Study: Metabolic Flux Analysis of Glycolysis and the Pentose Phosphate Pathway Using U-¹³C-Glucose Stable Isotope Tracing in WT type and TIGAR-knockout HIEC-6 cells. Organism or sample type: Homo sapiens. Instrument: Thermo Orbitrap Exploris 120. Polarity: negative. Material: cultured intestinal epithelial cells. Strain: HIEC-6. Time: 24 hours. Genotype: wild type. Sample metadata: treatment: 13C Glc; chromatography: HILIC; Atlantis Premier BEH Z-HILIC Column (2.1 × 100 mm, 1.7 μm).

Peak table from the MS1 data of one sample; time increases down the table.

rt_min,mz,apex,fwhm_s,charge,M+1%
4.45,672.008,3.5e5,2,-,-
4.45,305.075,3.3e5,2,-,-
4.46,119.017,1.1e6,6,1,5
4.46,402.037,7.0e5,2,1,13
4.46,106.981,5.9e5,1,-,-
4.46,566.043,5.0e5,2,1,14
4.46,648.046,4.2e5,2,1,20
4.46,754.010,2.5e5,2,-,-
4.46,730.049,2.3e5,2,-,-
4.46,261.053,1.0e6,2,1,10
4.46,320.034,8.1e5,2,1,12
4.46,221.031,7.9e5,4,1,7
4.46,484.040,5.8e5,2,1,15
4.46,238.031,4.5e5,2,-,-
4.46,250.985,3.3e5,2,-,-
4.46,179.056,2.9e5,2,-,-
4.46,581.054,2.3e5,2,-,-
4.46,663.057,2.3e5,1,-,-
4.46,298.130,2.2e5,14,1,22
4.46,687.018,2.0e5,1,-,-
4.46,158.939,1.9e6,4,-,-
4.46,215.065,1.4e6,2,1,7
4.46,88.040,9.0e5,3,-,-
4.46,196.994,6.5e5,2,-,-
4.46,109.041,4.8e5,1,-,-
4.46,290.088,4.1e5,4,-,-
4.46,178.984,3.9e5,2,-,-
4.46,92.034,3.8e5,6,-,-
4.46,417.048,2.3e5,2,-,-
4.46,335.045,2.2e5,2,-,-
4.47,154.947,8.8e5,2,-,-
4.47,172.958,7.9e5,2,-,-
4.47,259.091,3.7e5,3,-,-
4.47,417.092,2.9e5,2,-,-
4.47,251.076,2.8e5,2,-,-
4.47,203.029,2.7e5,2,-,-
4.47,249.987,2.3e5,2,-,-
4.47,499.095,2.2e5,2,-,-
4.47,256.091,2.0e5,2,-,-
4.47,208.974,2.0e5,2,-,-
4.47,194.906,1.3e6,4,-,-
4.47,335.090,1.1e6,2,1,13
4.47,195.051,8.7e5,2,-,-
4.47,167.044,8.3e5,1,-,-
4.47,257.075,4.4e5,1,-,-
4.47,139.043,4.0e5,2,-,-
4.47,189.966,3.9e5,2,-,-
4.47,135.030,2.9e5,4,-,-
4.47,83.025,2.6e5,12,-,-
4.48,106.981,2.0e6,3,-,-
4.48,332.090,1.7e6,2,1,17
4.48,245.043,1.6e6,2,1,7
4.48,188.984,5.1e5,2,-,-
4.48,248.053,4.8e5,2,-,-
4.48,413.053,3.1e5,2,-,-
4.48,570.088,2.1e5,1,-,-
4.48,260.086,2.0e5,1,-,-
4.48,428.064,1.9e5,1,-,-
4.48,488.085,1.9e5,1,-,-
4.48,251.063,1.3e6,2,-,-
4.48,295.102,4.2e5,4,-,-
4.48,503.142,3.4e5,2,-,-
4.48,487.178,3.0e5,5,1,26
4.48,79.957,2.2e5,3,-,-
4.48,555.077,2.1e5,2,-,-
4.49,314.110,1.4e6,4,-,-
4.49,421.137,1.2e6,2,1,15
4.49,203.020,8.0e5,6,-,-
4.49,275.032,6.3e5,2,-,-
4.49,258.987,2.5e5,2,-,-
4.49,137.036,2.2e5,6,-,-
4.49,574.133,2.2e5,1,-,-
4.49,100.934,1.8e6,1,-,-
4.49,201.071,1.2e6,8,1,18
4.49,589.189,7.9e5,2,-,-
4.49,117.929,6.1e5,5,-,-
4.50,925.290,3.3e5,1,-,-
4.50,753.198,2.5e5,2,-,-
4.50,132.923,2.4e5,2,-,-
4.50,395.116,1.3e6,3,-,-
4.50,563.167,1.3e6,3,1,17
4.50,817.266,1.1e6,2,1,27
4.50,347.051,7.0e5,2,1,17
4.50,985.317,6.5e5,2,1,27
4.50,237.091,6.3e5,8,-,-
4.50,757.240,4.5e5,2,1,40
4.50,82.030,4.1e5,4,-,-
4.50,330.024,3.9e5,2,-,-
4.50,101.934,3.8e5,2,-,-
4.50,329.087,3.4e5,3,-,-
4.50,516.100,2.4e5,2,-,-
4.50,671.194,2.3e5,3,-,-
4.50,661.171,2.1e5,2,-,-
4.50,200.997,2.0e5,2,-,-
4.51,101.072,1.8e6,3,-,-
4.51,649.215,1.7e6,2,1,31
4.51,115.921,1.4e6,2,-,-
4.51,244.974,1.3e6,4,1,12
4.51,182.987,1.1e6,2,-,-
4.51,731.218,1.1e6,2,1,22
4.51,494.117,7.6e5,2,-,-
4.51,348.048,7.0e5,3,-,-
4.51,99.950,5.9e5,2,-,-
4.51,493.120,5.2e5,2,-,-
4.51,262.001,4.7e5,4,-,-
4.51,335.095,3.2e5,4,-,-
4.51,97.041,2.3e5,2,-,-
4.51,98.939,1.9e5,2,-,-
4.51,203.087,1.7e6,4,-,-
4.51,146.059,1.6e6,3,1,8
4.51,84.045,1.3e6,4,-,-
4.51,125.036,1.2e6,3,-,-
4.51,899.269,5.8e5,2,1,28
4.51,99.056,3.3e5,4,-,-
4.51,164.976,2.3e5,2,-,-
4.51,371.072,2.0e5,2,-,-
4.51,895.224,1.9e5,3,-,-
4.51,727.173,4.3e5,4,1,33
4.51,203.082,4.1e5,3,-,-
4.51,813.221,4.0e5,3,1,29
4.51,261.003,3.1e5,5,-,-
4.51,396.119,2.0e5,4,-,-
4.52,243.976,1.4e6,4,1,11
4.52,309.068,4.2e5,6,-,-
4.52,667.151,2.5e5,4,-,-
4.52,168.047,2.4e5,4,-,-
4.52,160.936,1.2e6,6,-,-
4.52,477.119,7.5e5,4,1,19
4.52,645.170,6.8e5,4,1,26
4.52,228.068,5.3e5,5,-,-
4.52,499.101,3.8e5,2,-,-
4.52,98.025,3.1e5,5,-,-
4.52,199.986,2.8e5,3,-,-
4.52,585.149,2.8e5,2,-,-
4.52,313.128,2.7e5,4,-,-
4.52,809.176,2.5e5,3,-,-
4.52,283.264,1.9e5,50,-,-
4.53,559.122,5.6e5,5,1,24
4.53,641.125,3.6e5,2,1,30
4.53,205.018,3.2e5,3,-,-
4.53,723.128,2.7e5,4,-,-
4.53,417.098,2.5e5,2,-,-
4.53,286.102,1.9e6,2,-,-
4.53,167.044,1.9e6,1,-,-
4.53,160.936,8.6e5,2,-,-
4.53,581.104,2.8e5,3,-,-
4.53,323.117,2.6e5,1,-,-
4.54,499.218,7.9e5,4,-,-
4.54,391.071,5.2e5,3,-,-
4.54,249.047,5.0e5,6,-,-
4.54,331.050,4.1e5,4,-,-
4.54,637.080,2.8e5,3,-,-
4.54,150.017,1.9e5,5,-,-
4.54,413.053,6.2e5,4,1,13
4.54,555.077,3.6e5,3,1,19
4.54,719.083,2.7e5,3,1,23
4.55,577.059,3.7e5,3,1,22
4.55,473.074,3.5e5,4,1,21
4.55,167.044,1.5e6,2,-,-
4.55,172.958,4.3e5,2,-,-
4.55,495.056,3.7e5,4,1,20
4.55,743.045,1.9e5,3,-,-
4.56,114.949,5.4e5,9,-,-
4.56,317.977,4.8e5,7,-,-
4.56,223.020,1.4e6,3,1,8
4.56,272.883,8.8e5,2,-,-
4.56,154.947,8.1e5,4,-,-
4.56,469.029,7.0e5,4,1,18
4.56,481.983,6.0e5,4,-,-
4.56,314.930,5.4e5,2,1,16
4.56,118.927,4.0e5,2,-,-
4.56,633.035,3.9e5,4,1,22
4.56,656.997,3.7e5,3,1,18
4.56,232.925,2.4e5,3,-,-
4.56,316.979,2.4e5,5,-,-
4.56,178.984,2.0e5,5,-,-
4.57,195.906,1.2e6,2,1,10
4.57,236.953,1.1e6,2,-,-
4.57,114.934,7.9e5,2,-,-
4.57,399.980,4.3e5,5,-,-
4.57,218.942,2.2e5,2,-,-
4.57,117.929,1.6e6,3,1,10
4.57,387.026,1.3e6,5,1,12
4.57,551.032,5.9e5,4,1,19
4.57,192.911,3.8e5,3,-,-
4.57,176.895,3.3e5,3,-,-
4.57,574.993,2.9e5,3,-,-
4.57,480.985,2.9e5,4,-,-
4.57,739.000,2.9e5,3,1,20
4.57,410.987,2.5e5,4,1,15
4.58,170.057,7.6e5,2,-,-
4.58,89.024,7.0e5,3,-,-
4.58,172.958,4.9e5,2,-,-
4.58,196.994,3.6e5,4,-,-
4.58,134.895,2.0e5,4,-,-
4.58,160.936,1.5e6,2,-,-
4.58,223.020,1.4e6,4,-,-
4.58,173.093,9.4e5,1,-,-
4.58,201.025,7.5e5,7,-,-
4.58,398.982,2.6e5,4,-,-
